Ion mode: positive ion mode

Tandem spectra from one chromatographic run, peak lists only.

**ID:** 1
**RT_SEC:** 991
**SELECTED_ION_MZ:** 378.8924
M/Z	abundance
195.122	1.000
195.146	0.169
196.138	0.215
206.900	0.164
208.884	0.209
218.865	0.266
225.050	0.469
225.914	0.305
226.881	0.232
226.893	0.446
226.952	0.254
227.092	0.186
232.943	0.175
236.879	0.424
250.090	0.305
251.045	0.294
251.902	0.164
253.956	0.164
255.168	0.164
260.942	0.153
264.938	0.192
269.108	0.175
277.931	0.192
291.190	0.198
293.976	0.153
295.926	0.203
295.960	0.153
296.930	0.288
330.947	0.232
335.987	0.175
337.980	0.785
338.959	0.288
339.267	0.164
339.980	0.311
341.322	0.153
343.350	0.232

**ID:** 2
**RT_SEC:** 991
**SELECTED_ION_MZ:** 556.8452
M/Z	abundance
198.959	0.133
205.074	0.089
216.923	0.482
218.929	0.103
225.053	0.362
226.057	0.087
226.953	1.000
242.926	0.138
247.034	0.131
254.973	0.106
282.892	0.250
284.953	0.103
287.988	0.089
327.015	0.204
336.931	0.124
350.989	0.112
352.898	0.390
352.984	0.163
354.894	0.112
361.024	0.151
362.934	0.112
371.230	0.229
371.255	0.110
380.023	0.138
391.953	0.103
420.885	0.200
422.870	0.108
428.975	0.117
444.984	0.115
445.986	0.096
465.009	0.089
467.804	0.106
485.816	0.096
509.311	0.099
512.971	0.138
541.406	0.161

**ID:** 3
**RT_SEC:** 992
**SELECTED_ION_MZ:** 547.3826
M/Z	abundance
198.955	0.058
206.981	0.063
211.023	0.056
216.922	0.049
225.051	0.241
226.061	0.076
226.940	0.169
226.954	0.334
272.947	0.090
278.901	0.061
286.989	0.086
298.356	0.062
298.986	0.065
305.140	1.000
305.172	0.104
306.135	0.071
306.148	0.077
323.160	0.395
336.816	0.055
340.933	0.065
346.172	0.075
346.952	0.055
359.954	0.062
361.030	0.115
362.930	0.087
381.795	0.076
398.833	0.057
430.913	0.050
436.052	0.078
442.865	0.051
471.800	0.076
480.984	0.050
486.894	0.062
489.804	0.045
489.826	0.055
520.072	0.057

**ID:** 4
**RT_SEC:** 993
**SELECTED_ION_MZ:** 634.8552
M/Z	abundance
200.963	0.048
213.109	0.035
216.925	0.047
225.054	0.528
225.076	0.050
226.046	0.051
226.056	0.042
226.952	1.000
226.976	0.081
226.981	0.158
226.986	0.095
227.948	0.067
284.941	0.035
294.920	0.105
294.944	0.052
295.943	0.042
314.909	0.043
333.035	0.043
361.032	0.240
362.028	0.041
362.929	0.570
430.915	0.605
430.961	0.037
431.001	0.046
431.903	0.038
431.922	0.057
440.060	0.035
450.996	0.046
489.798	0.046
497.017	0.041
498.899	0.100
498.915	0.077
504.852	0.050
518.974	0.059
564.986	0.038
566.886	0.037

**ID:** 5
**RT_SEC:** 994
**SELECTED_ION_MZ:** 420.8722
M/Z	abundance
195.123	0.089
197.013	0.092
198.096	0.080
198.126	0.107
198.954	0.162
208.886	0.086
216.921	1.000
218.920	0.086
225.056	0.526
226.954	0.603
234.977	0.095
238.903	0.073
239.149	0.153
244.843	0.076
259.993	0.080
271.267	0.086
285.011	0.086
285.117	0.076
288.160	0.086
289.130	0.076
300.919	0.214
320.874	0.101
327.007	0.083
333.011	0.086
338.013	0.080
350.934	0.110
351.000	0.083
351.149	0.101
355.011	0.193
363.227	0.076
365.147	0.076
370.929	0.083
375.934	0.080
387.216	0.076
398.903	0.101
403.395	0.080

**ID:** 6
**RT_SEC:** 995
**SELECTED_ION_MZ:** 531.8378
M/Z	abundance
225.056	0.323
226.048	0.195
226.951	1.000
247.065	0.104
256.968	0.117
258.915	0.130
265.047	0.104
280.867	0.122
293.043	0.166
318.802	0.153
329.216	0.217
329.229	0.091
330.218	0.146
335.032	0.091
336.804	0.208
336.928	0.117
354.816	0.148
355.817	0.122
361.028	0.356
362.929	0.314
363.791	0.086
363.800	0.097
397.825	0.100
418.979	0.104
426.780	0.128
426.796	0.095
430.913	0.124
439.315	0.089
444.970	0.097
471.800	0.290
489.806	0.319
489.831	0.084
490.800	0.100
491.817	0.084
507.823	0.126
515.408	0.084

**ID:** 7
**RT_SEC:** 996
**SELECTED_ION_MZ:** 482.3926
M/Z	abundance
200.952	0.114
207.129	0.080
210.976	0.080
218.191	0.067
220.002	0.067
225.046	0.147
226.891	0.142
226.952	0.821
227.061	0.127
232.892	0.117
261.065	0.082
267.934	0.072
274.940	0.075
283.174	1.000
284.988	0.067
286.880	0.070
288.919	0.075
302.067	0.080
307.001	0.085
312.043	0.085
312.939	0.067
316.807	0.070
327.071	0.149
327.256	0.090
330.813	0.067
333.813	0.070
335.036	0.099
336.930	0.067
341.953	0.067
342.976	0.070
344.921	0.072
345.062	0.167
345.120	0.075
361.043	0.109
388.989	0.099
482.400	0.070

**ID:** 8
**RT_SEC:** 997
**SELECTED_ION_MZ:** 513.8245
M/Z	abundance
198.956	0.166
200.948	0.182
208.884	0.294
225.048	0.278
225.062	0.257
225.075	0.267
226.083	0.160
226.892	0.171
226.954	0.973
242.931	1.000
243.944	0.390
247.035	0.166
251.862	0.267
262.854	0.177
262.872	0.193
265.035	0.171
267.932	0.208
301.807	0.177
304.787	0.166
306.898	0.358
307.000	0.182
308.896	0.444
327.010	0.177
327.206	0.829
330.819	0.310
364.886	0.177
366.974	0.187
381.804	0.289
430.835	0.182
453.776	0.289
471.019	0.171
471.802	0.492
485.850	0.262
487.825	0.246
489.810	0.433
490.812	0.214

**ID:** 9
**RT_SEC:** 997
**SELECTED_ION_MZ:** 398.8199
M/Z	abundance
200.152	0.158
200.954	0.153
203.067	0.306
203.080	0.143
207.204	0.133
208.212	0.179
210.891	0.153
216.923	0.138
217.092	0.163
219.049	0.128
220.947	0.230
221.077	0.143
221.139	0.158
226.947	0.158
227.092	0.128
245.114	0.311
251.127	0.133
262.921	1.000
262.939	0.209
263.073	0.194
263.137	0.153
271.151	0.133
273.174	0.133
273.979	0.148
275.199	0.153
305.068	0.158
309.065	0.189
316.902	0.133
337.878	0.148
341.967	0.138
355.200	0.153
367.350	0.138
380.196	0.138
380.256	0.158
396.242	0.143
396.382	0.153

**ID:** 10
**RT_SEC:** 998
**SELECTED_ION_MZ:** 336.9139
M/Z	abundance
200.042	0.195
200.958	0.156
204.973	0.169
205.190	0.156
206.086	0.214
208.883	0.325
213.916	0.208
219.115	0.162
219.870	0.130
220.984	0.195
225.037	0.188
225.058	1.000
225.071	0.156
229.071	0.214
231.082	0.175
234.945	0.130
235.100	0.201
235.868	0.221
245.117	0.338
252.955	0.156
253.881	0.162
254.889	0.305
267.115	0.247
268.187	0.143
270.990	0.169
277.020	0.130
281.055	0.162
290.109	0.182
295.929	0.149
303.303	0.175
303.903	0.169
306.125	0.188
306.865	0.240
308.898	0.253
319.086	0.143
319.187	0.201

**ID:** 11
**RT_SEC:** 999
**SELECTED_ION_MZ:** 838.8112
M/Z	abundance
198.957	0.033
200.950	0.070
225.053	0.084
226.952	1.000
226.978	0.075
242.920	0.041
288.923	0.054
294.940	0.136
298.971	0.037
336.926	0.033
362.929	0.250
362.956	0.034
411.844	0.028
422.893	0.033
424.896	0.034
430.907	0.031
430.970	0.035
496.992	0.031
497.005	0.048
498.902	0.079
556.854	0.054
564.994	0.041
566.850	0.030
566.881	0.088
566.887	0.128
566.894	0.083
592.875	0.033
634.866	0.050
634.990	0.030
702.828	0.036
702.869	0.099
702.898	0.036
703.868	0.041
769.821	0.028
790.984	0.028
835.628	0.036

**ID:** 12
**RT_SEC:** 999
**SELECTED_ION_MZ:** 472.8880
M/Z	abundance
200.951	1.000
200.971	0.101
201.130	0.069
207.138	0.060
208.882	0.138
225.054	0.185
225.061	0.168
225.066	0.170
226.953	0.754
242.933	0.069
258.958	0.082
265.157	0.065
266.048	0.067
266.918	0.067
268.930	0.060
276.969	0.062
277.066	0.060
277.890	0.065
282.932	0.060
293.045	0.190
294.921	0.388
301.918	0.062
312.795	0.073
320.866	0.075
333.863	0.088
334.877	0.071
336.790	0.067
336.929	0.155
372.904	0.069
379.024	0.088
381.789	0.086
405.972	0.065
413.265	0.097
444.919	0.062
444.993	0.062
470.339	0.164
